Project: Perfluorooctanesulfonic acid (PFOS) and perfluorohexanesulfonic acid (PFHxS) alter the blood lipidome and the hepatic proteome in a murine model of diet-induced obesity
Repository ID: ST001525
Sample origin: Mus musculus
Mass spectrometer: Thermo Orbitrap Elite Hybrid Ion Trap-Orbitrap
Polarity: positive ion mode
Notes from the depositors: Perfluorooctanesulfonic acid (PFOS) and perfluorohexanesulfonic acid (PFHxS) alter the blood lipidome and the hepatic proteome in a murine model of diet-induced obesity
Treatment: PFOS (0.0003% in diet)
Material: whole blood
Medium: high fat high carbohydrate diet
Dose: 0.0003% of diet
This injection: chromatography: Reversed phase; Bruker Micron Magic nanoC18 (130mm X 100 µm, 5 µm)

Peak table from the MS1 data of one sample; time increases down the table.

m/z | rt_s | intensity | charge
354.781 | 2554 | 2.7e3 | -
355.366 | 2554 | 2.7e3 | -
355.464 | 2554 | 2.6e3 | -
355.548 | 2554 | 2.5e3 | -
355.346 | 2554 | 2.5e3 | -
354.609 | 2554 | 2.2e3 | -
856.472 | 2554 | 2.2e3 | -
355.414 | 2554 | 2.2e3 | -
354.571 | 2554 | 2.2e3 | -
355.580 | 2554 | 2.0e3 | -
355.633 | 2554 | 2.0e3 | -
354.544 | 2554 | 1.8e3 | -
355.576 | 2554 | 1.8e3 | -
354.519 | 2554 | 1.6e3 | -
355.687 | 2554 | 1.6e3 | -
355.656 | 2554 | 1.5e3 | -
637.125 | 2554 | 1.5e3 | -
376.077 | 2554 | 1.4e3 | -
355.353 | 2554 | 1.4e3 | -
356.513 | 2554 | 1.3e3 | -
356.465 | 2554 | 1.3e3 | 3
355.592 | 2554 | 1.2e3 | -
785.129 | 2554 | 9.5e2 | -
375.095 | 2557 | 2.1e4 | 1
354.193 | 2557 | 5.3e3 | 2
355.456 | 2557 | 3.8e3 | -
354.688 | 2557 | 2.7e3 | -
355.537 | 2557 | 2.7e3 | -
355.383 | 2557 | 2.7e3 | -
354.708 | 2557 | 2.6e3 | -
355.500 | 2557 | 2.6e3 | -
354.651 | 2557 | 2.5e3 | -
355.473 | 2557 | 2.4e3 | 3
355.439 | 2557 | 2.4e3 | -
354.760 | 2557 | 2.3e3 | -
355.509 | 2557 | 2.3e3 | -
354.737 | 2557 | 1.8e3 | -
355.604 | 2557 | 1.7e3 | -
354.557 | 2557 | 1.6e3 | -
355.626 | 2557 | 1.5e3 | -
355.408 | 2557 | 1.5e3 | -
354.529 | 2557 | 1.1e3 | -
355.444 | 2560 | 2.6e3 | -
355.599 | 2560 | 2.1e3 | -
354.656 | 2562 | 2.7e3 | -
355.524 | 2562 | 2.4e3 | -
355.569 | 2562 | 2.3e3 | -
354.577 | 2562 | 2.2e3 | -
355.390 | 2562 | 1.6e3 | -
476.039 | 2562 | 1.3e3 | -
354.714 | 2562 | 1.2e3 | -
354.337 | 2566 | 2.1e3 | -
620.097 | 2566 | 2.0e3 | -
621.095 | 2566 | 1.9e3 | -
498.119 | 2566 | 1.5e3 | -
458.971 | 2566 | 1.2e3 | -
787.603 | 2566 | 1.1e3 | -
485.114 | 2566 | 1.1e3 | -
508.084 | 2570 | 9.6e2 | -
369.352 | 2572 | 5.7e3 | 1
778.230 | 2572 | 1.3e3 | -
914.193 | 2572 | 1.2e3 | -
732.553 | 2572 | 1.1e3 | -
428.738 | 2572 | 9.8e2 | -
639.627 | 2576 | 7.1e3 | -
850.249 | 2576 | 6.9e3 | -
619.097 | 2576 | 4.5e3 | -
635.127 | 2576 | 3.3e3 | -
1074.306 | 2576 | 3.0e3 | -
679.154 | 2576 | 3.0e3 | 1
467.101 | 2576 | 2.6e3 | -
402.988 | 2576 | 2.3e3 | -
768.153 | 2576 | 2.3e3 | -
785.145 | 2576 | 2.2e3 | 1
595.582 | 2576 | 1.9e3 | -
784.584 | 2576 | 1.5e3 | 1
909.238 | 2576 | 1.5e3 | 1
710.167 | 2576 | 1.5e3 | -
444.104 | 2576 | 1.5e3 | -
494.049 | 2576 | 1.3e3 | -
427.074 | 2576 | 1.2e3 | -
1076.304 | 2576 | 1.1e3 | -
723.181 | 2576 | 1.1e3 | -
421.993 | 2576 | 1.1e3 | -
834.218 | 2576 | 1.0e3 | -
982.256 | 2576 | 9.9e2 | -
1223.343 | 2576 | 9.5e2 | -
365.114 | 2580 | 1.8e3 | -
778.210 | 2583 | 1.0e3 | -
469.117 | 2586 | 5.7e3 | 1
413.324 | 2586 | 3.1e3 | -
545.114 | 2586 | 2.1e3 | 1
439.124 | 2588 | 1.2e3 | -
705.191 | 2588 | 1.1e3 | -
913.192 | 2588 | 1.1e3 | -
839.174 | 2588 | 9.6e2 | -
502.140 | 2592 | 1.8e3 | -
472.078 | 2592 | 1.7e3 | -
354.820 | 2592 | 1.3e3 | -
447.100 | 2596 | 1.5e4 | 1
410.115 | 2598 | 2.2e3 | -
387.275 | 2598 | 2.2e3 | -
488.125 | 2598 | 1.8e3 | -
766.422 | 2598 | 1.5e3 | -
695.131 | 2598 | 1.3e3 | -
409.115 | 2604 | 1.1e4 | -
369.122 | 2609 | 9.6e3 | -
353.267 | 2609 | 2.7e3 | -
402.988 | 2609 | 2.3e3 | -
639.071 | 2612 | 5.0e3 | -
858.203 | 2612 | 4.5e3 | -
355.329 | 2612 | 3.4e3 | -
402.021 | 2612 | 3.4e3 | -
355.382 | 2612 | 3.3e3 | -
355.578 | 2612 | 2.6e3 | -
355.434 | 2612 | 2.4e3 | -
354.665 | 2612 | 2.4e3 | -
354.753 | 2612 | 2.1e3 | -
365.320 | 2612 | 2.1e3 | -
355.429 | 2612 | 1.9e3 | -
442.011 | 2612 | 1.9e3 | -
354.564 | 2612 | 1.7e3 | -
384.041 | 2612 | 1.6e3 | -
428.563 | 2612 | 1.3e3 | -
428.611 | 2612 | 1.0e3 | -
375.095 | 2616 | 1.4e4 | -
389.112 | 2616 | 8.6e3 | -
360.066 | 2616 | 5.0e3 | -
375.101 | 2616 | 5.0e3 | -
355.490 | 2616 | 3.6e3 | -
355.597 | 2616 | 3.1e3 | 1
355.400 | 2616 | 3.0e3 | -
354.814 | 2616 | 2.9e3 | -
354.718 | 2616 | 2.9e3 | -
355.456 | 2616 | 2.8e3 | -
354.651 | 2616 | 2.8e3 | -
597.153 | 2616 | 2.8e3 | -
354.646 | 2616 | 2.8e3 | -
355.364 | 2616 | 2.8e3 | -
581.121 | 2616 | 2.7e3 | -
453.218 | 2616 | 2.6e3 | -
354.730 | 2616 | 2.6e3 | -
478.997 | 2616 | 2.5e3 | -
355.467 | 2616 | 2.5e3 | -
354.660 | 2616 | 2.4e3 | -
355.557 | 2616 | 2.4e3 | -
354.691 | 2616 | 2.3e3 | -
1300.319 | 2616 | 2.1e3 | -
385.117 | 2616 | 1.8e3 | -
1299.319 | 2616 | 1.6e3 | -
354.622 | 2616 | 1.6e3 | -
355.646 | 2616 | 1.5e3 | -
354.559 | 2616 | 1.4e3 | -
507.066 | 2616 | 1.4e3 | -
391.109 | 2616 | 1.3e3 | -
435.086 | 2616 | 1.2e3 | -
788.109 | 2616 | 1.1e3 | -
829.172 | 2616 | 1.0e3 | -
355.403 | 2616 | 1.0e3 | -
355.600 | 2618 | 3.0e3 | 1
355.483 | 2618 | 2.7e3 | -
355.339 | 2618 | 2.6e3 | 3
355.322 | 2618 | 2.5e3 | -
355.522 | 2618 | 2.3e3 | -
930.491 | 2618 | 2.1e3 | 1
443.068 | 2618 | 1.8e3 | -
354.685 | 2618 | 1.7e3 | -
354.713 | 2618 | 1.6e3 | -
386.969 | 2618 | 1.6e3 | -
618.124 | 2618 | 1.5e3 | -
723.180 | 2618 | 1.4e3 | -
765.154 | 2622 | 1.1e4 | 1
760.199 | 2622 | 9.0e3 | 1
375.077 | 2622 | 6.9e3 | -
851.250 | 2622 | 5.5e3 | 1
1077.261 | 2622 | 5.3e3 | 1
801.180 | 2622 | 4.8e3 | 1
383.331 | 2622 | 4.6e3 | 1
874.200 | 2622 | 4.4e3 | -
354.681 | 2622 | 4.3e3 | 1
562.143 | 2622 | 4.2e3 | -
419.038 | 2622 | 4.0e3 | -
576.158 | 2622 | 3.8e3 | -
546.097 | 2622 | 3.7e3 | -
433.065 | 2622 | 3.6e3 | -
1073.307 | 2622 | 3.4e3 | -
753.173 | 2622 | 3.2e3 | -
354.544 | 2622 | 3.0e3 | -
449.121 | 2622 | 2.7e3 | -
354.782 | 2622 | 2.7e3 | -
355.355 | 2622 | 2.5e3 | -
566.052 | 2622 | 2.5e3 | -
403.018 | 2622 | 2.5e3 | -
932.223 | 2622 | 2.5e3 | -
513.143 | 2622 | 2.4e3 | -
582.102 | 2622 | 2.4e3 | -
1075.305 | 2622 | 2.2e3 | -
857.183 | 2622 | 2.2e3 | 1
362.341 | 2622 | 2.1e3 | -
1228.298 | 2622 | 2.0e3 | 1
